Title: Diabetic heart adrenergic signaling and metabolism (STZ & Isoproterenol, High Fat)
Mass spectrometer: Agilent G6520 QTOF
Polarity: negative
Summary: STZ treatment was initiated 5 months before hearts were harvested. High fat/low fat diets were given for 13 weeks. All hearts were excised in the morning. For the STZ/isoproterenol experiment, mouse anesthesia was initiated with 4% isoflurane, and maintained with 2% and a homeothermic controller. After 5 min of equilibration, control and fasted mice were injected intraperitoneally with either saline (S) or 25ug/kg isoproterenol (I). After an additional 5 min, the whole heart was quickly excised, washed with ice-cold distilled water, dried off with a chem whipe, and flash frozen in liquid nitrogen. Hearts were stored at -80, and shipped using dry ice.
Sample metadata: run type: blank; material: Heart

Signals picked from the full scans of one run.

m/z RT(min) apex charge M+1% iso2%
662.719 6.21 2.2e3 - - -
730.669 6.21 1.7e3 - - -
242.065 6.21 1.5e3 - - -
946.547 6.21 1.5e3 - - -
540.668 6.21 1.5e3 - - -
640.521 6.21 1.4e3 - - -
366.796 6.21 1.4e3 - - -
238.874 6.22 4.8e3 - - -
508.754 6.22 2.8e3 - - -
568.710 6.22 2.8e3 - - -
586.675 6.22 2.6e3 - - -
616.711 6.22 2.6e3 - - -
624.716 6.22 2.3e3 - - -
480.712 6.22 1.9e3 - - -
684.616 6.22 1.7e3 - - -
644.630 6.22 1.6e3 - - -
530.708 6.22 1.5e3 - - -
578.697 6.22 1.5e3 - - -
904.557 6.22 1.5e3 - - -
370.878 6.22 1.4e3 - - -
764.550 6.22 1.4e3 - - -
556.758 6.24 3.1e3 - - -
518.755 6.24 2.6e3 - - -
738.639 6.24 1.9e3 - - -
722.670 6.24 1.9e3 - - -
588.669 6.24 1.6e3 - - -
664.715 6.24 1.6e3 - - -
472.749 6.24 1.4e3 - - -
296.909 6.24 1.4e3 - - -
828.608 6.24 1.4e3 - - -
954.525 6.24 1.3e3 - - -
526.720 6.26 2.7e3 - - -
460.779 6.26 2.3e3 - - -
674.670 6.26 2.1e3 - - -
662.728 6.26 2.1e3 - - -
354.848 6.26 1.9e3 - - -
732.632 6.26 1.7e3 - - -
750.591 6.26 1.4e3 - - -
328.888 6.27 4.9e3 - - -
368.879 6.27 3.0e3 - - -
